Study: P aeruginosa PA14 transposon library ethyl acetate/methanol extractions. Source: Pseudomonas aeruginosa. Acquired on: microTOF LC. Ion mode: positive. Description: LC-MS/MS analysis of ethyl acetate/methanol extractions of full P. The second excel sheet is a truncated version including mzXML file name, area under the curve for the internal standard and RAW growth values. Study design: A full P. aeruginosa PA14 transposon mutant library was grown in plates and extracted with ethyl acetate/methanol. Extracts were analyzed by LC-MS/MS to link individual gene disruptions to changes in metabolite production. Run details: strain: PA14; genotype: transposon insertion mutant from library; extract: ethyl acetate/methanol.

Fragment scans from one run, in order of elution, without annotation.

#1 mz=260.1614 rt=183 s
mass_to_charge:130.0721; i:7 | mass_to_charge:146.0474; i:9 | mass_to_charge:147.0691; i:15 | mass_to_charge:158.0546; i:7 | mass_to_charge:159.0647; i:49 | mass_to_charge:160.0724; i:8 | mass_to_charge:161.0416; i:7 | mass_to_charge:162.0542; i:7 | mass_to_charge:172.0712; i:5 | mass_to_charge:175.0684; i:19 | mass_to_charge:177.0735; i:9 | mass_to_charge:186.0875; i:12 | mass_to_charge:198.9579; i:6 | mass_to_charge:200.1014; i:8 | mass_to_charge:218.9179; i:8 | mass_to_charge:226.1249; i:8 | mass_to_charge:239.0625; i:11 | mass_to_charge:260.1627; i:100

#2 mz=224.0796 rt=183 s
mass_to_charge:100.0217; i:10 | mass_to_charge:130.0430; i:6 | mass_to_charge:133.0475; i:7 | mass_to_charge:152.0509; i:13 | mass_to_charge:170.0572; i:9 | mass_to_charge:171.0526; i:6 | mass_to_charge:179.0584; i:100 | mass_to_charge:180.0648; i:15 | mass_to_charge:180.1340; i:7 | mass_to_charge:181.0780; i:10 | mass_to_charge:184.9715; i:9 | mass_to_charge:196.0824; i:12 | mass_to_charge:197.0706; i:7 | mass_to_charge:206.0234; i:8 | mass_to_charge:207.0556; i:42 | mass_to_charge:208.0570; i:16 | mass_to_charge:209.0167; i:8 | mass_to_charge:209.1273; i:6

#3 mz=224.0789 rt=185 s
mass_to_charge:88.9491; i:6 | mass_to_charge:119.9683; i:4 | mass_to_charge:129.0273; i:7 | mass_to_charge:152.0491; i:13 | mass_to_charge:153.0400; i:7 | mass_to_charge:171.0577; i:8 | mass_to_charge:176.9802; i:8 | mass_to_charge:178.0309; i:6 | mass_to_charge:179.0587; i:100 | mass_to_charge:180.0638; i:16 | mass_to_charge:181.0738; i:6 | mass_to_charge:182.0873; i:6 | mass_to_charge:197.0772; i:8 | mass_to_charge:207.0578; i:70 | mass_to_charge:208.0517; i:31 | mass_to_charge:224.0783; i:20

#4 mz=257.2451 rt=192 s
mass_to_charge:130.0649; i:26 | mass_to_charge:147.0780; i:36 | mass_to_charge:158.0615; i:51 | mass_to_charge:159.0673; i:96 | mass_to_charge:162.0582; i:47 | mass_to_charge:168.0814; i:30 | mass_to_charge:172.0775; i:29 | mass_to_charge:173.0929; i:25 | mass_to_charge:174.0503; i:48 | mass_to_charge:175.0593; i:100 | mass_to_charge:184.0798; i:29 | mass_to_charge:186.0855; i:26 | mass_to_charge:188.0619; i:22 | mass_to_charge:198.0998; i:49 | mass_to_charge:200.0865; i:28 | mass_to_charge:214.1254; i:28 | mass_to_charge:222.8875; i:24 | mass_to_charge:254.9081; i:37

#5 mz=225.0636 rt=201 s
mass_to_charge:106.0248; i:6 | mass_to_charge:120.0402; i:8 | mass_to_charge:132.9595; i:5 | mass_to_charge:152.0519; i:17 | mass_to_charge:153.0486; i:6 | mass_to_charge:160.0645; i:7 | mass_to_charge:170.0623; i:5 | mass_to_charge:179.0607; i:100 | mass_to_charge:180.0630; i:17 | mass_to_charge:181.0721; i:8 | mass_to_charge:183.0350; i:5 | mass_to_charge:184.0799; i:8 | mass_to_charge:184.9630; i:5 | mass_to_charge:197.0694; i:22 | mass_to_charge:207.0560; i:48 | mass_to_charge:208.0577; i:11 | mass_to_charge:209.1368; i:6 | mass_to_charge:225.0659; i:20

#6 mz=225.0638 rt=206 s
mass_to_charge:152.0480; i:7 | mass_to_charge:153.0432; i:2 | mass_to_charge:159.0664; i:2 | mass_to_charge:170.0585; i:4 | mass_to_charge:171.0600; i:3 | mass_to_charge:179.0592; i:100 | mass_to_charge:180.0620; i:17 | mass_to_charge:197.0745; i:6 | mass_to_charge:207.0546; i:36 | mass_to_charge:208.0558; i:7 | mass_to_charge:209.0568; i:2 | mass_to_charge:225.0636; i:19

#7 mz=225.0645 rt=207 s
mass_to_charge:152.0479; i:9 | mass_to_charge:153.0450; i:5 | mass_to_charge:170.0583; i:4 | mass_to_charge:171.0554; i:3 | mass_to_charge:179.0597; i:100 | mass_to_charge:180.0613; i:16 | mass_to_charge:197.0700; i:6 | mass_to_charge:207.0552; i:45 | mass_to_charge:208.0570; i:7 | mass_to_charge:225.0649; i:15

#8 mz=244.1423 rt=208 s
mass_to_charge:134.9954; i:20 | mass_to_charge:145.0554; i:25 | mass_to_charge:156.0496; i:21 | mass_to_charge:158.0582; i:83 | mass_to_charge:159.0651; i:100 | mass_to_charge:160.0562; i:21 | mass_to_charge:162.0549; i:62 | mass_to_charge:172.0743; i:88 | mass_to_charge:173.0807; i:56 | mass_to_charge:174.0596; i:22 | mass_to_charge:175.0604; i:40 | mass_to_charge:179.0637; i:21 | mass_to_charge:183.0618; i:26 | mass_to_charge:186.0488; i:23 | mass_to_charge:197.0839; i:24 | mass_to_charge:198.0904; i:28 | mass_to_charge:216.1084; i:25 | mass_to_charge:242.1570; i:21

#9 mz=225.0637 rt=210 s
mass_to_charge:101.9496; i:4 | mass_to_charge:106.0706; i:3 | mass_to_charge:124.9976; i:3 | mass_to_charge:134.9881; i:4 | mass_to_charge:148.0726; i:4 | mass_to_charge:152.0501; i:10 | mass_to_charge:153.0448; i:3 | mass_to_charge:170.0553; i:10 | mass_to_charge:171.0570; i:3 | mass_to_charge:179.0590; i:100 | mass_to_charge:180.0542; i:21 | mass_to_charge:181.0653; i:3 | mass_to_charge:197.0681; i:7 | mass_to_charge:198.0873; i:3 | mass_to_charge:207.0531; i:37 | mass_to_charge:208.0538; i:5 | mass_to_charge:220.0794; i:3 | mass_to_charge:225.0670; i:15

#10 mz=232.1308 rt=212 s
mass_to_charge:104.0482; i:5 | mass_to_charge:115.0492; i:3 | mass_to_charge:130.0680; i:3 | mass_to_charge:146.0607; i:16 | mass_to_charge:147.0640; i:27 | mass_to_charge:158.0627; i:4 | mass_to_charge:159.0660; i:3 | mass_to_charge:172.0712; i:2 | mass_to_charge:174.0564; i:4 | mass_to_charge:175.0613; i:85 | mass_to_charge:176.0654; i:11 | mass_to_charge:188.0772; i:4 | mass_to_charge:190.0776; i:4 | mass_to_charge:191.9805; i:2 | mass_to_charge:230.1456; i:5 | mass_to_charge:232.1325; i:100

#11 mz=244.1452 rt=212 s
mass_to_charge:111.0779; i:10 | mass_to_charge:130.0728; i:11 | mass_to_charge:132.0349; i:12 | mass_to_charge:146.0655; i:10 | mass_to_charge:156.0338; i:11 | mass_to_charge:158.0580; i:33 | mass_to_charge:159.0645; i:64 | mass_to_charge:172.0775; i:21 | mass_to_charge:173.0760; i:12 | mass_to_charge:175.0641; i:11 | mass_to_charge:184.0735; i:100 | mass_to_charge:185.0793; i:30 | mass_to_charge:188.0741; i:10 | mass_to_charge:197.0778; i:10 | mass_to_charge:213.1098; i:10 | mass_to_charge:214.1252; i:10 | mass_to_charge:226.1154; i:10 | mass_to_charge:242.1556; i:14

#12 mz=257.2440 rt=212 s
mass_to_charge:146.0597; i:12 | mass_to_charge:147.0637; i:11 | mass_to_charge:158.0627; i:8 | mass_to_charge:159.0666; i:29 | mass_to_charge:160.0643; i:5 | mass_to_charge:162.0576; i:9 | mass_to_charge:167.0746; i:5 | mass_to_charge:172.0727; i:17 | mass_to_charge:175.0609; i:100 | mass_to_charge:184.0778; i:12 | mass_to_charge:185.0817; i:7 | mass_to_charge:186.0815; i:10 | mass_to_charge:188.0669; i:15 | mass_to_charge:188.9632; i:6 | mass_to_charge:198.0957; i:17 | mass_to_charge:212.1060; i:11 | mass_to_charge:228.0941; i:5 | mass_to_charge:234.9607; i:5

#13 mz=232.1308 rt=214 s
mass_to_charge:72.0840; i:7 | mass_to_charge:146.0551; i:28 | mass_to_charge:147.0705; i:8 | mass_to_charge:158.0626; i:6 | mass_to_charge:159.0629; i:4 | mass_to_charge:174.1173; i:4 | mass_to_charge:175.0587; i:27 | mass_to_charge:176.0656; i:6 | mass_to_charge:186.0566; i:6 | mass_to_charge:188.0676; i:12 | mass_to_charge:194.9059; i:4 | mass_to_charge:204.9451; i:7 | mass_to_charge:230.1201; i:7 | mass_to_charge:232.1338; i:100

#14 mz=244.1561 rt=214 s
mass_to_charge:104.0518; i:11 | mass_to_charge:130.0631; i:18 | mass_to_charge:145.0477; i:11 | mass_to_charge:146.0551; i:12 | mass_to_charge:154.0812; i:9 | mass_to_charge:158.0626; i:8 | mass_to_charge:159.0675; i:100 | mass_to_charge:160.0708; i:18 | mass_to_charge:172.0739; i:35 | mass_to_charge:173.0791; i:12 | mass_to_charge:174.0416; i:8 | mass_to_charge:176.0656; i:10 | mass_to_charge:184.0775; i:38 | mass_to_charge:185.0695; i:10 | mass_to_charge:186.0914; i:9 | mass_to_charge:212.1058; i:8 | mass_to_charge:226.1727; i:9 | mass_to_charge:242.1504; i:17

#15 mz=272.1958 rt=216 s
mass_to_charge:91.0533; i:8 | mass_to_charge:146.0629; i:9 | mass_to_charge:159.0682; i:53 | mass_to_charge:167.1323; i:7 | mass_to_charge:170.0871; i:8 | mass_to_charge:172.0739; i:34 | mass_to_charge:176.9295; i:8 | mass_to_charge:178.0419; i:9 | mass_to_charge:183.0679; i:10 | mass_to_charge:184.0749; i:46 | mass_to_charge:185.0805; i:11 | mass_to_charge:186.0828; i:9 | mass_to_charge:187.1277; i:10 | mass_to_charge:198.0869; i:10 | mass_to_charge:212.1432; i:8 | mass_to_charge:230.9719; i:8 | mass_to_charge:270.1884; i:36 | mass_to_charge:272.1996; i:100

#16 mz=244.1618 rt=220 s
mass_to_charge:82.0783; i:6 | mass_to_charge:130.0650; i:7 | mass_to_charge:146.0570; i:23 | mass_to_charge:147.0651; i:20 | mass_to_charge:155.9305; i:5 | mass_to_charge:158.0553; i:5 | mass_to_charge:159.0664; i:100 | mass_to_charge:160.0708; i:14 | mass_to_charge:161.0741; i:5 | mass_to_charge:172.0725; i:40 | mass_to_charge:173.0823; i:11 | mass_to_charge:174.0592; i:15 | mass_to_charge:175.0616; i:53 | mass_to_charge:184.0712; i:6 | mass_to_charge:186.0843; i:16 | mass_to_charge:188.0676; i:6 | mass_to_charge:198.0870; i:5 | mass_to_charge:242.1456; i:14

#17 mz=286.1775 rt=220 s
mass_to_charge:81.0709; i:10 | mass_to_charge:130.0638; i:13 | mass_to_charge:143.0894; i:14 | mass_to_charge:154.9451; i:10 | mass_to_charge:158.0584; i:16 | mass_to_charge:159.0619; i:33 | mass_to_charge:162.0577; i:13 | mass_to_charge:174.0546; i:10 | mass_to_charge:175.0584; i:23 | mass_to_charge:183.0715; i:22 | mass_to_charge:184.0732; i:23 | mass_to_charge:196.0826; i:10 | mass_to_charge:198.0899; i:33 | mass_to_charge:199.0907; i:11 | mass_to_charge:202.0888; i:31 | mass_to_charge:268.1656; i:22 | mass_to_charge:270.1886; i:43 | mass_to_charge:286.1813; i:100

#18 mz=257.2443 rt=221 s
mass_to_charge:145.0473; i:8 | mass_to_charge:146.0577; i:21 | mass_to_charge:158.0575; i:24 | mass_to_charge:159.0683; i:100 | mass_to_charge:162.0574; i:15 | mass_to_charge:172.0742; i:58 | mass_to_charge:173.0868; i:6 | mass_to_charge:175.0615; i:81 | mass_to_charge:176.0659; i:13 | mass_to_charge:183.0672; i:11 | mass_to_charge:184.0701; i:20 | mass_to_charge:186.0836; i:33 | mass_to_charge:188.0720; i:23 | mass_to_charge:196.0737; i:8 | mass_to_charge:198.0883; i:37 | mass_to_charge:199.0943; i:9 | mass_to_charge:212.1081; i:15 | mass_to_charge:242.1523; i:7

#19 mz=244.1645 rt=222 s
mass_to_charge:130.0795; i:6 | mass_to_charge:133.0550; i:8 | mass_to_charge:138.9417; i:6 | mass_to_charge:146.0574; i:6 | mass_to_charge:147.0584; i:6 | mass_to_charge:158.0628; i:14 | mass_to_charge:159.0672; i:100 | mass_to_charge:160.0681; i:11 | mass_to_charge:162.0544; i:11 | mass_to_charge:172.0757; i:58 | mass_to_charge:174.0582; i:9 | mass_to_charge:175.0614; i:38 | mass_to_charge:182.1048; i:8 | mass_to_charge:184.0765; i:25 | mass_to_charge:186.0867; i:15 | mass_to_charge:188.0795; i:8 | mass_to_charge:201.0856; i:6 | mass_to_charge:242.1524; i:27

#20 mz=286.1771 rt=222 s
mass_to_charge:155.0802; i:8 | mass_to_charge:156.0817; i:10 | mass_to_charge:158.0592; i:10 | mass_to_charge:159.0638; i:37 | mass_to_charge:160.0726; i:10 | mass_to_charge:170.9945; i:10 | mass_to_charge:172.0679; i:15 | mass_to_charge:174.0539; i:16 | mass_to_charge:183.0735; i:8 | mass_to_charge:184.0739; i:39 | mass_to_charge:185.0786; i:13 | mass_to_charge:189.0773; i:16 | mass_to_charge:198.0962; i:13 | mass_to_charge:202.0921; i:9 | mass_to_charge:214.1090; i:11 | mass_to_charge:270.1865; i:54 | mass_to_charge:284.2033; i:13 | mass_to_charge:286.1801; i:100

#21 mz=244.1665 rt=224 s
mass_to_charge:103.0531; i:3 | mass_to_charge:130.0648; i:6 | mass_to_charge:146.0551; i:7 | mass_to_charge:158.0688; i:3 | mass_to_charge:159.0679; i:85 | mass_to_charge:160.0731; i:16 | mass_to_charge:161.0781; i:3 | mass_to_charge:168.0793; i:4 | mass_to_charge:171.0610; i:3 | mass_to_charge:172.0767; i:20 | mass_to_charge:173.0869; i:7 | mass_to_charge:174.1089; i:3 | mass_to_charge:184.0832; i:3 | mass_to_charge:185.0814; i:6 | mass_to_charge:186.0854; i:10 | mass_to_charge:187.0756; i:4 | mass_to_charge:242.1546; i:5 | mass_to_charge:244.1697; i:100

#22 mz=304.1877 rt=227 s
mass_to_charge:131.0623; i:8 | mass_to_charge:132.0419; i:9 | mass_to_charge:147.0811; i:10 | mass_to_charge:154.0572; i:11 | mass_to_charge:159.0628; i:42 | mass_to_charge:160.0661; i:10 | mass_to_charge:161.0574; i:13 | mass_to_charge:162.0571; i:14 | mass_to_charge:174.0497; i:10 | mass_to_charge:176.0653; i:25 | mass_to_charge:184.0706; i:8 | mass_to_charge:197.0829; i:10 | mass_to_charge:198.0953; i:10 | mass_to_charge:249.0490; i:9 | mass_to_charge:286.1794; i:100 | mass_to_charge:287.1775; i:15 | mass_to_charge:302.1762; i:10 | mass_to_charge:304.1874; i:24

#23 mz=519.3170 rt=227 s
mass_to_charge:159.0897; i:3 | mass_to_charge:162.0511; i:3 | mass_to_charge:234.2182; i:3 | mass_to_charge:247.0914; i:4 | mass_to_charge:258.1470; i:15 | mass_to_charge:260.1629; i:100 | mass_to_charge:261.1682; i:19 | mass_to_charge:262.1530; i:3 | mass_to_charge:265.0403; i:2 | mass_to_charge:266.1310; i:3 | mass_to_charge:297.1076; i:4 | mass_to_charge:364.2000; i:3 | mass_to_charge:376.2557; i:3 | mass_to_charge:411.4128; i:4 | mass_to_charge:417.4857; i:4 | mass_to_charge:437.0901; i:3 | mass_to_charge:441.2845; i:3 | mass_to_charge:499.0290; i:3

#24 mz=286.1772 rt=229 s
mass_to_charge:155.0716; i:8 | mass_to_charge:156.0840; i:8 | mass_to_charge:158.0638; i:17 | mass_to_charge:159.0672; i:62 | mass_to_charge:160.0732; i:15 | mass_to_charge:162.0552; i:27 | mass_to_charge:172.0732; i:24 | mass_to_charge:173.0841; i:9 | mass_to_charge:175.0586; i:23 | mass_to_charge:176.0670; i:25 | mass_to_charge:183.0742; i:14 | mass_to_charge:184.0759; i:54 | mass_to_charge:186.0624; i:19 | mass_to_charge:188.0735; i:8 | mass_to_charge:198.0882; i:62 | mass_to_charge:199.0962; i:17 | mass_to_charge:270.1793; i:43 | mass_to_charge:286.1801; i:100

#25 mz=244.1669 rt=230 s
mass_to_charge:121.0459; i:3 | mass_to_charge:130.0648; i:5 | mass_to_charge:131.0771; i:3 | mass_to_charge:146.0575; i:6 | mass_to_charge:158.0626; i:5 | mass_to_charge:159.0654; i:43 | mass_to_charge:172.0761; i:17 | mass_to_charge:173.0763; i:3 | mass_to_charge:174.0501; i:3 | mass_to_charge:175.0607; i:5 | mass_to_charge:184.0710; i:12 | mass_to_charge:185.0796; i:3 | mass_to_charge:186.0795; i:4 | mass_to_charge:187.0927; i:3 | mass_to_charge:198.0957; i:3 | mass_to_charge:214.0785; i:3 | mass_to_charge:242.1531; i:12 | mass_to_charge:244.1698; i:100

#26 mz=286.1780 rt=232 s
mass_to_charge:132.0440; i:8 | mass_to_charge:158.0623; i:14 | mass_to_charge:159.0684; i:33 | mass_to_charge:160.0707; i:8 | mass_to_charge:162.0559; i:13 | mass_to_charge:172.0741; i:28 | mass_to_charge:174.0536; i:9 | mass_to_charge:175.0620; i:24 | mass_to_charge:176.0654; i:6 | mass_to_charge:184.0749; i:33 | mass_to_charge:185.0777; i:15 | mass_to_charge:188.0639; i:7 | mass_to_charge:196.0737; i:7 | mass_to_charge:198.0930; i:35 | mass_to_charge:199.0977; i:8 | mass_to_charge:212.1048; i:7 | mass_to_charge:226.1255; i:8 | mass_to_charge:286.1796; i:100

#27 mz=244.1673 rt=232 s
mass_to_charge:131.9765; i:3 | mass_to_charge:147.0741; i:2 | mass_to_charge:158.0709; i:3 | mass_to_charge:159.0665; i:47 | mass_to_charge:160.0651; i:8 | mass_to_charge:163.0703; i:3 | mass_to_charge:168.0827; i:7 | mass_to_charge:172.0760; i:18 | mass_to_charge:173.0737; i:4 | mass_to_charge:175.0654; i:17 | mass_to_charge:184.0768; i:11 | mass_to_charge:185.0845; i:3 | mass_to_charge:186.0609; i:3 | mass_to_charge:188.0620; i:3 | mass_to_charge:189.0686; i:3 | mass_to_charge:200.0967; i:3 | mass_to_charge:242.1600; i:7 | mass_to_charge:244.1688; i:100

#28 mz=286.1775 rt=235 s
mass_to_charge:130.0637; i:11 | mass_to_charge:146.0611; i:10 | mass_to_charge:159.0669; i:36 | mass_to_charge:160.0749; i:11 | mass_to_charge:162.0540; i:7 | mass_to_charge:172.0725; i:22 | mass_to_charge:174.0569; i:13 | mass_to_charge:175.0616; i:25 | mass_to_charge:183.0652; i:17 | mass_to_charge:184.0758; i:27 | mass_to_charge:186.0830; i:10 | mass_to_charge:188.0687; i:14 | mass_to_charge:198.0900; i:40 | mass_to_charge:210.0909; i:8 | mass_to_charge:241.1459; i:11 | mass_to_charge:268.1669; i:11 | mass_to_charge:270.1857; i:9 | mass_to_charge:286.1818; i:100

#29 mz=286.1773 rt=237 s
mass_to_charge:146.0613; i:11 | mass_to_charge:158.0614; i:27 | mass_to_charge:159.0684; i:55 | mass_to_charge:160.0733; i:33 | mass_to_charge:162.0527; i:27 | mass_to_charge:172.0745; i:15 | mass_to_charge:175.0611; i:30 | mass_to_charge:183.0668; i:31 | mass_to_charge:184.0759; i:50 | mass_to_charge:185.0791; i:18 | mass_to_charge:186.0815; i:16 | mass_to_charge:197.0833; i:9 | mass_to_charge:198.0899; i:60 | mass_to_charge:200.0765; i:13 | mass_to_charge:202.0840; i:10 | mass_to_charge:240.1428; i:21 | mass_to_charge:270.1900; i:13 | mass_to_charge:286.1797; i:100

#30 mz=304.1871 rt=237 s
mass_to_charge:67.0613; i:6 | mass_to_charge:130.0677; i:10 | mass_to_charge:132.0422; i:7 | mass_to_charge:146.0628; i:10 | mass_to_charge:158.0620; i:5 | mass_to_charge:159.0679; i:10 | mass_to_charge:162.0542; i:8 | mass_to_charge:171.0526; i:5 | mass_to_charge:175.0560; i:11 | mass_to_charge:184.0731; i:17 | mass_to_charge:186.0596; i:6 | mass_to_charge:188.0732; i:8 | mass_to_charge:198.0900; i:8 | mass_to_charge:269.9092; i:6 | mass_to_charge:284.1669; i:7 | mass_to_charge:286.1816; i:100 | mass_to_charge:287.1791; i:12 | mass_to_charge:304.1840; i:8
